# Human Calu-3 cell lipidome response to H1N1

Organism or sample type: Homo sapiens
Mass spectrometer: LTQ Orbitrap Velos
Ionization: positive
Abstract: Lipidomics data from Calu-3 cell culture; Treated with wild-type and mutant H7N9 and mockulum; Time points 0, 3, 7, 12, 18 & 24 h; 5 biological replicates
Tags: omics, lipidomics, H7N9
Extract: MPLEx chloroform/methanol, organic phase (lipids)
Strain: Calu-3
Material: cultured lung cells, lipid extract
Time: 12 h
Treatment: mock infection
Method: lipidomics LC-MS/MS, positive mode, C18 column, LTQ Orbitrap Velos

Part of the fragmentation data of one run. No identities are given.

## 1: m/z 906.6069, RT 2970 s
#m/z|intensité
184.0821|6
281.1589|8
296.2642|6
314.0982|8
338.3712|7
355.0806|9
387.2682|9
398.3246|7
429.1620|11
441.2167|13
502.4716|26
503.3759|15
520.3074|6
524.5870|12
599.1641|7
603.6575|14
626.3348|28
646.6167|7
678.7034|7
684.1620|17
702.0212|7
723.6973|7
728.3383|11
764.3966|16
766.4880|6
773.5544|6
786.6304|6
790.5906|10
823.3021|9
833.4963|6
846.6346|100
847.7892|83
848.6747|22
870.7750|12
888.5840|15
889.4779|9

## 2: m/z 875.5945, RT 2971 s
#m/z|intensité
184.0773|16
277.1564|8
293.0717|8
352.4307|10
353.0558|35
464.3201|14
478.4302|14
479.3026|15
487.2713|9
499.5958|8
500.3064|8
551.5857|9
567.4160|8
589.9864|20
594.9708|13
614.9092|23
615.7155|56
655.3018|8
689.6649|17
690.6859|100
692.5492|15
711.4805|19
729.8335|19
751.9399|14
777.6343|38
787.3119|8
788.4381|41
789.5325|41
811.7537|10
816.6833|35
819.6858|10
831.7452|13
837.5859|12
856.8330|17
857.7285|49
858.8484|19

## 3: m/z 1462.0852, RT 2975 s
#m/z|intensité
706.5801|80
707.5990|31
720.5740|12
721.6000|4
756.6313|100
757.6132|41
760.7167|2
770.6652|12
771.7166|5
889.8053|4
939.6676|5
940.7716|3
1403.0715|5
1404.1010|3

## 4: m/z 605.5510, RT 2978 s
#m/z|intensité
135.0988|1
137.0731|2
149.1430|1
151.1492|1
163.0759|1
165.0669|1
177.0604|1
179.2330|1
180.1387|1
181.1799|1
191.1928|1
193.1641|1
205.2139|1
221.2198|1
239.1307|4
247.2203|2
249.3073|1
263.1700|1
264.2948|1
265.1995|7
266.2353|2
267.2540|3
275.1887|2
293.2121|15
294.3000|1
319.2993|1
320.3076|1
321.2949|3
322.3245|1
331.3933|1
341.2272|1
342.3795|1
349.3638|8
531.5096|6
549.4101|1
605.5593|100

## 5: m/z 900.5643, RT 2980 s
#m/z|intensité
184.0193|9
282.9966|52
284.0883|7
336.3996|5
431.2871|5
433.5113|4
501.5324|4
503.6871|4
558.6635|6
561.6832|4
576.6658|22
577.5769|6
618.1234|7
618.7709|28
624.6303|5
630.4658|5
638.2433|7
639.9683|10
640.7855|100
652.5236|4
706.7312|17
715.5383|26
717.5332|6
758.6754|6
782.7593|5
783.7095|4
802.7805|5
813.6160|16
814.4900|8
840.5701|11
841.7620|9
845.0236|6
870.1361|7
881.9640|7
882.8956|14
883.9098|4

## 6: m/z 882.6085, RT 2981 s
#m/z|intensité
269.1623|22
301.1119|24
315.2184|29
323.2606|51
418.2504|26
431.6867|23
441.3279|44
474.2557|32
558.2888|28
600.3492|56
601.5992|29
638.6840|27
697.6738|22
735.2151|31
737.8442|65
764.6910|28
784.5276|46
786.6755|11
795.3024|66
796.6965|73
822.8938|100
823.5969|24
824.6560|57
839.4211|51
846.8870|58
864.8678|68
865.7792|36
873.0431|68
879.6670|52

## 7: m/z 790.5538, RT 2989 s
#m/z|intensité
183.9879|32
603.5830|8
604.6166|16
605.5847|100
606.4595|2
607.4423|2
649.5978|10
692.5134|21
731.5067|6
732.7048|3
772.7148|12

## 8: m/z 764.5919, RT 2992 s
#m/z|intensité
93.0701|2
95.0858|3
109.1015|2
121.1010|3
125.0001|2
184.0732|92
185.0766|14
327.1555|15
337.2722|2
339.2899|7
340.2917|5
345.1633|4
347.1798|3
624.5059|17
667.4557|100

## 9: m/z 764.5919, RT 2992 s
#m/z|intensité
184.0479|9
481.2579|2
623.6179|7
624.5514|77
667.5028|100
707.5883|13

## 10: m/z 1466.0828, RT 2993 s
#m/z|intensité
706.5472|18
707.7468|6
708.5137|2
732.6257|100
733.6130|100
734.7068|30
746.6502|11
747.7646|10
748.6984|3
757.9209|3
758.6414|2
759.6464|2
760.6131|16
915.6361|2
916.6482|8
917.7356|3
1406.1332|6
1407.1819|5

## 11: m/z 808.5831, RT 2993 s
#m/z|intensité
184.0258|100
185.0498|10
525.3770|3
628.7370|2
630.7064|3
645.6456|2
701.5015|2
710.7626|4
749.6968|4
790.7286|5

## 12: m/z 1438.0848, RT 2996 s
#m/z|intensité
706.5809|83
707.4338|3
720.5979|14
732.6107|100
733.6867|3
746.6106|17
889.5762|7
915.7711|6
1379.1138|6

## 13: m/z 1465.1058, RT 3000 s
#m/z|intensité
732.6173|100
733.5829|34
746.5958|15
747.5917|5
915.6520|7
916.7317|2
1405.0834|3

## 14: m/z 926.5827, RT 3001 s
#m/z|intensité
283.0253|7
318.6735|4
341.3026|8
342.2278|3
345.2165|4
360.4358|4
364.3394|5
383.2054|4
396.0588|3
401.2595|3
411.2427|3
452.5253|3
481.3567|7
547.2301|9
557.4376|3
569.3645|8
585.7925|3
587.2919|10
602.7134|6
603.5563|3
644.7182|4
662.1791|7
666.4541|100
667.4683|8
703.7543|3
727.5797|3
732.6069|70
765.2399|4
795.6111|3
829.1945|5
858.5573|4
867.9019|3
908.6495|9
909.7493|14
911.2548|11
918.4708|4

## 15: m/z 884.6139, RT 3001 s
#m/z|intensité
184.0546|100
227.2118|16
239.1052|16
290.2776|24
295.1987|11
311.0350|10
450.3990|12
459.2652|45
489.3745|10
491.9562|28
498.1437|24
522.4673|18
533.4652|25
573.6776|11
602.6907|19
603.7085|20
605.8093|33
614.5049|12
618.8444|30
624.6553|22
625.4619|18
683.0514|18
701.4677|20
703.7229|25
725.6667|20
734.8048|20
773.4099|11
780.4952|17
785.4047|14
825.4263|26
826.5753|11
827.2244|22
838.9954|19
851.7699|12
866.7363|11
867.5122|18

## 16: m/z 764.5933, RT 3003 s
#m/z|intensité
183.9577|29
579.4975|4
623.5573|100
666.4982|72
705.3801|2
706.5598|7

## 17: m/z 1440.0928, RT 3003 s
#m/z|intensité
706.5767|74
707.5681|95
708.5754|29
720.5990|13
721.5712|13
722.6461|4
732.6003|79
733.5955|100
734.5574|28
746.5816|12
747.6051|19
748.6951|3
889.6885|4
890.6924|7
891.7175|2
915.6552|5
916.6666|7
917.7716|3
1380.0914|6
1381.1843|6

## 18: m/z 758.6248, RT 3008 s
#m/z|intensité
183.9995|100
185.0798|10
186.0684|6
281.1309|4
355.1334|2
503.3448|3
682.6674|4
698.5802|3
699.6315|9
700.6027|15
731.4336|2

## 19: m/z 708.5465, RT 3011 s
#m/z|intensité
124.9999|3
184.0732|100
185.0769|26
186.0776|12

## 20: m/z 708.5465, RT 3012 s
#m/z|intensité
184.0122|100
185.0716|35
185.9907|15

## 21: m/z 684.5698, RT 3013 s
#m/z|intensité
252.2686|12
253.2720|12
254.2754|4
257.2672|2
264.2685|92
265.2719|100
266.2752|36
282.2793|10
283.2825|11
284.2857|4
504.5061|2
506.5199|4
522.5168|3

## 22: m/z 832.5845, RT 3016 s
#m/z|intensité
183.9588|100
550.4137|3
568.3284|2
649.5623|3
734.5399|2
745.5029|2
771.6985|2
772.5977|4
773.5542|9

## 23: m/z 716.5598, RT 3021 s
#m/z|intensité
184.0340|100
184.8795|11
353.9401|3
385.4510|2
505.3526|3
633.4581|2

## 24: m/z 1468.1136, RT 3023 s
#m/z|intensité
732.6108|40
733.6654|85
734.6498|100
735.6183|56
736.6174|26
746.6235|6
747.6340|11
748.7035|15
749.5931|10
750.7083|4
915.6211|2
916.6902|4
917.7678|6
918.6692|5
919.7861|3
1408.1260|4
1409.1841|6

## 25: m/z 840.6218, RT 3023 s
#m/z|intensité
184.0504|10
369.1355|6
523.3635|7
538.5536|5
622.5313|6
623.4550|25
635.2509|5
739.2655|7
754.4091|6
764.7228|18
781.5604|3
822.7085|100
823.5999|6

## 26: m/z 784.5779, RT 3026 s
#m/z|intensité
166.0059|5
183.9852|100
185.1171|13
186.0867|22
365.1294|7
434.3242|3
501.1770|7
503.3155|24
513.7957|3
685.5365|7
725.3553|16
728.7362|2
769.4752|5

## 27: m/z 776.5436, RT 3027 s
#m/z|intensité
184.0490|18
370.3132|27
383.1481|35
505.1757|21
520.4359|41
526.5721|59
573.2592|22
591.6216|33
593.7606|28
603.4562|34
651.6434|28
652.8364|32
678.4813|100
721.5629|19
746.5330|63
766.7111|37

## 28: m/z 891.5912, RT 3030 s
#m/z|intensité
184.0461|7
507.2428|18
607.3918|25
609.3118|81
630.5834|42
649.8688|67
793.6539|23
818.5784|13
832.4926|59
834.7358|21
853.4315|41
873.4797|14
882.1809|100

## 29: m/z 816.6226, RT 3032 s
#m/z|intensité
184.0448|100
317.2419|15
396.1255|10
457.1746|11
476.3030|25
521.0928|9
522.4501|14
548.8600|4
550.4313|10
628.7908|7
633.5579|16
640.3326|9
718.7537|33
727.4706|7
757.2670|70
758.1179|14
773.6094|4
784.5842|5
798.9811|15

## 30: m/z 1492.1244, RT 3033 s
#m/z|intensité
732.6577|91
733.6406|88
734.6349|16
746.6494|15
747.6252|14
748.6222|3
758.6512|86
759.6344|100
760.6487|28
772.6510|12
773.6559|15
774.6545|3
915.6797|5
916.7151|6
941.7402|4
942.6692|6
943.7388|3
1432.0686|9
1433.1571|4

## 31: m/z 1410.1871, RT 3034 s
#m/z|intensité
678.5502|44
692.6506|4
703.6469|5
704.6785|6
705.6221|100
706.7032|7
707.6346|3
719.7467|3
732.6653|28
746.6914|7
888.0906|7
888.7443|52
889.7571|7
890.6781|5
915.7876|3

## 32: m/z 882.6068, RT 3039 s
#m/z|intensité
184.0164|55
186.0691|12
191.9742|8
239.0869|10
255.1888|74
283.3044|100
299.1022|9
306.0248|15
308.0319|12
309.1992|15
341.4189|9
428.1732|8
476.3028|34
481.2328|18
503.4876|8
504.4979|16
511.6007|12
527.5363|7
547.5172|26
576.8080|20
628.3753|16
643.5784|10
649.5548|12
669.5435|13
699.5902|21
700.3575|18
779.3506|8
795.6154|27
800.3965|9
809.0225|10
822.5570|87
823.7548|29
824.7157|7
827.5697|10
851.6058|15
864.6626|28

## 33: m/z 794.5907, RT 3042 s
#m/z|intensité
184.0259|34
401.2391|3
499.4568|3
512.5343|7
538.4004|11
540.4832|4
557.3912|4
611.4390|100
612.4235|9
614.7075|5
636.5502|7
649.0424|5
696.7148|10
723.9014|2
735.4741|57
751.6597|6
776.7755|4

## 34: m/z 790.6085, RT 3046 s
#m/z|intensité
184.0075|100
265.1306|2
271.3383|2
315.1127|2
488.4023|3
506.5353|6
524.5080|11
526.4258|3
603.6014|3
604.6538|3
605.6919|31
607.2965|7
631.9370|2
649.6904|33
692.5287|51
731.6201|14
772.6571|4

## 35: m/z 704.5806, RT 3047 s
#m/z|intensité
183.9824|100
185.0004|12
686.5637|11

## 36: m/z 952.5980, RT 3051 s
#m/z|intensité
222.9837|3
349.3513|4
369.2850|4
384.4020|3
456.4186|3
526.6396|3
536.4093|3
549.5541|3
550.5022|3
562.4145|5
610.8009|5
613.0328|5
648.7532|2
664.8177|5
691.8121|9
692.4833|100
693.5890|4
696.3806|2
710.5582|4
758.7648|40
766.7175|4
767.8354|5
768.8470|4
828.4677|4
841.9365|5
842.7166|4
855.3159|3
878.9972|4
884.4532|4
893.8074|4
895.8306|3
896.7296|2
908.0748|3
912.8220|2
934.7828|14
935.9154|7

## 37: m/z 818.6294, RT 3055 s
#m/z|intensité
184.0571|67
185.0703|8
186.0723|4
299.1204|8
534.4398|12
537.9366|4
552.5798|15
554.3489|5
597.2426|4
601.5061|5
604.7711|6
605.7515|21
606.8988|8
619.7485|7
624.3759|5
629.4694|6
633.6204|30
635.5381|22
636.7468|13
638.3412|5
658.7415|7
665.7605|8
697.1118|21
702.5161|7
720.6923|6
731.5046|14
754.7585|6
758.4360|9
759.6136|100
760.4668|17
761.9324|5
781.1405|18
782.9950|7
784.6958|4
800.6622|45
801.5509|36

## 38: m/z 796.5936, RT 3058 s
#m/z|intensité
184.0092|26
542.1644|3
589.6027|5
613.3113|25
737.4758|100

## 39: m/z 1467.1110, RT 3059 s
#m/z|intensité
706.6460|5
707.7229|11
708.6422|4
721.6442|2
732.6367|52
733.6218|100
734.6077|67
735.6624|11
746.6508|9
747.6343|15
748.6217|12
758.6826|4
759.6448|12
760.6567|10
761.5830|2
915.6807|2
916.6932|5
917.7892|5
1407.1359|7
1408.1403|3

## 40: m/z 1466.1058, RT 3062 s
#m/z|intensité
706.5905|10
707.5831|8
708.6276|3
721.6996|2
732.5997|88
733.6007|100
734.5967|27
746.6147|13
747.6272|19
748.6082|4
758.6251|11
759.6200|14
760.6261|5
915.6204|5
916.6613|7
942.7181|2
943.7175|2
1406.1346|7
1407.0822|3
